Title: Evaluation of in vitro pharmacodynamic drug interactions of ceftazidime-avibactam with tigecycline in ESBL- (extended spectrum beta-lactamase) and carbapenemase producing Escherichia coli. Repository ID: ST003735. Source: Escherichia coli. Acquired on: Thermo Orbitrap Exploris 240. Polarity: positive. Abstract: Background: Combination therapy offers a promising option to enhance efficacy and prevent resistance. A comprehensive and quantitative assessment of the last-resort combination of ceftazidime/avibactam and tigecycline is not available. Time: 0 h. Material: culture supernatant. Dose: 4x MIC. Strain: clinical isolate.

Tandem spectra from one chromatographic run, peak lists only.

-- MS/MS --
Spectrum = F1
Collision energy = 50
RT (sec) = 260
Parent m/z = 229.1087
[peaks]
70.065, int 999

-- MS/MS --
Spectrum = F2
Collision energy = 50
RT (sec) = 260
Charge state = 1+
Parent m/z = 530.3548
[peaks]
229.155, int 264
106.082, int 118
86.096, int 249
70.065, int 999

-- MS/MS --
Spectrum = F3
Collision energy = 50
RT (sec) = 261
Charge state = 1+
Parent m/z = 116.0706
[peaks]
116.071, int 209
70.065, int 999

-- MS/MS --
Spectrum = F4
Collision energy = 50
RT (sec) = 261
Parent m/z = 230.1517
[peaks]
71.068, int 525
70.065, int 999

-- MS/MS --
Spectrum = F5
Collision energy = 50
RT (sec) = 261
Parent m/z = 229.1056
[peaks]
70.065, int 999

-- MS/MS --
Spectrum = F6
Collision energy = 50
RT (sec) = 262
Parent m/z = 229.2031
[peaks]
70.065, int 999

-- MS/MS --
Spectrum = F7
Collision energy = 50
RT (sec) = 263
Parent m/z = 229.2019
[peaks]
70.065, int 999

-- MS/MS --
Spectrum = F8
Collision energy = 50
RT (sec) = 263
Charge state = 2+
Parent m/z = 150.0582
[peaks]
228.417, int 475
150.059, int 63
133.032, int 333
104.053, int 423
102.055, int 92
87.026, int 90
74.060, int 72
74.024, int 62
61.011, int 583
56.049, int 999

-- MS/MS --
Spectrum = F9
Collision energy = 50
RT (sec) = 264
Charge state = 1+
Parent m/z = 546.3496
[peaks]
328.114, int 97
229.156, int 164
86.096, int 159
70.065, int 999

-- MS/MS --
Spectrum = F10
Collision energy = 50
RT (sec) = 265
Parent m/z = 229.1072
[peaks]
70.065, int 999

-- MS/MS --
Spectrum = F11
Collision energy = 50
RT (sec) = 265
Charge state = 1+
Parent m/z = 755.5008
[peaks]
562.182, int 266
228.407, int 999
94.666, int 268

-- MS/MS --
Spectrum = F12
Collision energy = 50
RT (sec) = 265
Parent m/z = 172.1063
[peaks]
126.101, int 999
109.074, int 125

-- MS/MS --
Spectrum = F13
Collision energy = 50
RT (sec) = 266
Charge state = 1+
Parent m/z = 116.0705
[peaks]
116.071, int 196
70.065, int 999

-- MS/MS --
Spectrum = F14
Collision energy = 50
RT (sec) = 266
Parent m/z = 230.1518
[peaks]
71.068, int 518
70.065, int 999

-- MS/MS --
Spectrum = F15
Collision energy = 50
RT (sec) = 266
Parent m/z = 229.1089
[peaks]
70.065, int 999

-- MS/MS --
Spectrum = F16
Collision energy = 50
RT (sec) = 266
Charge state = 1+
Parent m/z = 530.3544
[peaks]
385.837, int 110
229.156, int 259
86.096, int 378
70.065, int 999

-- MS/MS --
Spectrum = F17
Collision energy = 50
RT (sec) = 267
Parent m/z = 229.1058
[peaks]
70.065, int 999

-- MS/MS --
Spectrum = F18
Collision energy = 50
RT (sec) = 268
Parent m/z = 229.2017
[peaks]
70.065, int 999

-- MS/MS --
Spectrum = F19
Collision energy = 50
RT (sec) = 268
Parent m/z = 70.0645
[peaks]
70.065, int 999
68.049, int 8
43.054, int 13
41.039, int 7

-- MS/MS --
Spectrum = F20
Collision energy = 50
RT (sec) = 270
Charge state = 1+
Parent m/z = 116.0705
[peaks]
116.071, int 203
70.065, int 999

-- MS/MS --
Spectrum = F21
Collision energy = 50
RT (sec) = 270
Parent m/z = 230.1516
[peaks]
71.068, int 490
70.065, int 999

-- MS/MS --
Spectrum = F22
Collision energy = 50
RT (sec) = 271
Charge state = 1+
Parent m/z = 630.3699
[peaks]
228.429, int 999
228.397, int 371
110.287, int 173
70.065, int 249

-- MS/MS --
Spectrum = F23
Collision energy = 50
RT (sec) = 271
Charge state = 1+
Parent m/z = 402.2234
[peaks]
228.428, int 999
228.383, int 307
228.330, int 229
123.883, int 211
86.097, int 700
75.149, int 210
70.065, int 330

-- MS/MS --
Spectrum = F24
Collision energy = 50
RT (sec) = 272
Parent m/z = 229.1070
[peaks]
70.065, int 999

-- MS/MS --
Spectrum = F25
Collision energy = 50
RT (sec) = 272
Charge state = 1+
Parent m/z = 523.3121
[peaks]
390.353, int 470
187.003, int 425
120.081, int 999
116.070, int 342
110.071, int 523
91.021, int 339
86.097, int 480
83.958, int 351
74.089, int 390
70.065, int 814

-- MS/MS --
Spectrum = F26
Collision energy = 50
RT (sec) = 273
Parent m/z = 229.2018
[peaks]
116.071, int 44
86.096, int 46
70.065, int 999

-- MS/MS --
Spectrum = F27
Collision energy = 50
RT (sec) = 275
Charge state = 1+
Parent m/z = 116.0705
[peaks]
116.071, int 222
70.065, int 999

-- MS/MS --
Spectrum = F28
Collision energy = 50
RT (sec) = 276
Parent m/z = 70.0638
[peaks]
70.065, int 999
68.049, int 8
43.054, int 8

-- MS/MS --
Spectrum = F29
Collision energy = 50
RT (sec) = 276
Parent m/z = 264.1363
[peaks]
71.068, int 359
70.065, int 999

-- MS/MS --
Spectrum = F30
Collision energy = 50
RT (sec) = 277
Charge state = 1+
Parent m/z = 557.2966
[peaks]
211.781, int 275
134.044, int 249
86.096, int 359
70.065, int 999

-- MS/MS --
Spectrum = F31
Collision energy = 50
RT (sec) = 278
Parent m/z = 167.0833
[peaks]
121.084, int 999
120.081, int 145
104.057, int 141

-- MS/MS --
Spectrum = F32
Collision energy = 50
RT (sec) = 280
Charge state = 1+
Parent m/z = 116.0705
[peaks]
116.071, int 219
70.065, int 999

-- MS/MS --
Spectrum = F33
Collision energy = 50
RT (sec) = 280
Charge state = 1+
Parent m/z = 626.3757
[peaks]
509.974, int 479
296.928, int 435
187.144, int 679
136.076, int 620
86.096, int 999
70.065, int 998

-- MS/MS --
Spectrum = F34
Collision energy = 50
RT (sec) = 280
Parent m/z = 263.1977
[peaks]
70.065, int 999

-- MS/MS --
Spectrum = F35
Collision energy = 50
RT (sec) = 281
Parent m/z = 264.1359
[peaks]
71.068, int 368
70.065, int 999

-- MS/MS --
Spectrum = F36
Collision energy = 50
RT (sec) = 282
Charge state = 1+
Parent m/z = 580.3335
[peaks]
263.141, int 116
228.423, int 999
153.267, int 86
70.065, int 888

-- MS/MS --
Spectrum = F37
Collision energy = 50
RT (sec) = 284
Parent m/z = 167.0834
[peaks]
121.084, int 999
120.081, int 140
104.057, int 142

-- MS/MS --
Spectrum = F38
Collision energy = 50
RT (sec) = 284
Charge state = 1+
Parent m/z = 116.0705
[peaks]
116.071, int 206
70.065, int 999

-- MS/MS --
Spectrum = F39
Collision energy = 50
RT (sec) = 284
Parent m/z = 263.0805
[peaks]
70.065, int 999

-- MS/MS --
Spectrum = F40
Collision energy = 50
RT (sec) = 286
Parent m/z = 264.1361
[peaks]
71.068, int 379
70.065, int 999

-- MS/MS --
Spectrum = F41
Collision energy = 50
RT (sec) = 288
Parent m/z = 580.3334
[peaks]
263.139, int 134
169.100, int 78
131.831, int 91
70.065, int 999

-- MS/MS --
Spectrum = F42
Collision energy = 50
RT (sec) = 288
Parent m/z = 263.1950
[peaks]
70.065, int 999

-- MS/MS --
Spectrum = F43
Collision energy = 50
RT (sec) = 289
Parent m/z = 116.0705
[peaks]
116.071, int 212
70.065, int 999

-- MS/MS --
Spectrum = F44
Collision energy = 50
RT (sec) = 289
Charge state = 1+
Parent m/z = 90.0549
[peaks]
90.055, int 45
44.049, int 999

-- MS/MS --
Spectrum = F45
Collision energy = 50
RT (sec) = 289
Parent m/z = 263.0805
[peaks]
70.065, int 999

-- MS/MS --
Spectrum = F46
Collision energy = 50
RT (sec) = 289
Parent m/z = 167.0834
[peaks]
121.084, int 999
120.081, int 161
104.058, int 131

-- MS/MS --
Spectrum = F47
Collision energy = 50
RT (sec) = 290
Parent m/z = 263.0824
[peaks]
70.065, int 999

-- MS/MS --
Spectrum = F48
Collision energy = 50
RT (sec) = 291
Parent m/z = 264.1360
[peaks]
71.068, int 354
70.065, int 999

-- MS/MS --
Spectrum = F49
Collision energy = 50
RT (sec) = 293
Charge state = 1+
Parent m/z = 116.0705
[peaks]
116.070, int 212
70.065, int 999

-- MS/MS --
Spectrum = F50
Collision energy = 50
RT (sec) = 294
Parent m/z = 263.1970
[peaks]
70.065, int 999

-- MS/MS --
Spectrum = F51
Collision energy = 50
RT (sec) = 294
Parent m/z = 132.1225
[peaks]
86.096, int 999
44.049, int 137

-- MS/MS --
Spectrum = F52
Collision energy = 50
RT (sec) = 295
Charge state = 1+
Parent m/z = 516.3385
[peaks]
229.155, int 250
116.071, int 255
86.097, int 207
70.065, int 999

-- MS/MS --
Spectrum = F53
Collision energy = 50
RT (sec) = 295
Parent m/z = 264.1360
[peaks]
71.068, int 380
70.065, int 999

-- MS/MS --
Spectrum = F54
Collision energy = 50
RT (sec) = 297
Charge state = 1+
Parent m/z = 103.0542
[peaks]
103.054, int 999
95.049, int 140
86.096, int 28
77.039, int 207
57.053, int 9

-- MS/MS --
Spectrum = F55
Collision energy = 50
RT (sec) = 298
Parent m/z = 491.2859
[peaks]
188.854, int 289
136.076, int 910
120.081, int 833
86.097, int 308
70.065, int 999

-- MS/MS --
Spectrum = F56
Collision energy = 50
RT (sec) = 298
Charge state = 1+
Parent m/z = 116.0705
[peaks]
116.071, int 204
70.065, int 999

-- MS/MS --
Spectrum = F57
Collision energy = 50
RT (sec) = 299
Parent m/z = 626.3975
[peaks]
613.917, int 310
256.178, int 999
197.128, int 998
169.134, int 558
98.061, int 342
94.128, int 293
74.060, int 291
70.065, int 669

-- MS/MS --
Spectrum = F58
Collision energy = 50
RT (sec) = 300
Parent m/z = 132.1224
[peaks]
86.096, int 999
44.049, int 104

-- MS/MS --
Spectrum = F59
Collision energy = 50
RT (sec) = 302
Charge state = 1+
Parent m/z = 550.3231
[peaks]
263.139, int 148
228.436, int 85
228.405, int 226
162.377, int 42
151.754, int 43
70.065, int 999

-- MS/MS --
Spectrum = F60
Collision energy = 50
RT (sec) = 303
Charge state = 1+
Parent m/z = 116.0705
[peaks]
116.071, int 201
70.065, int 999
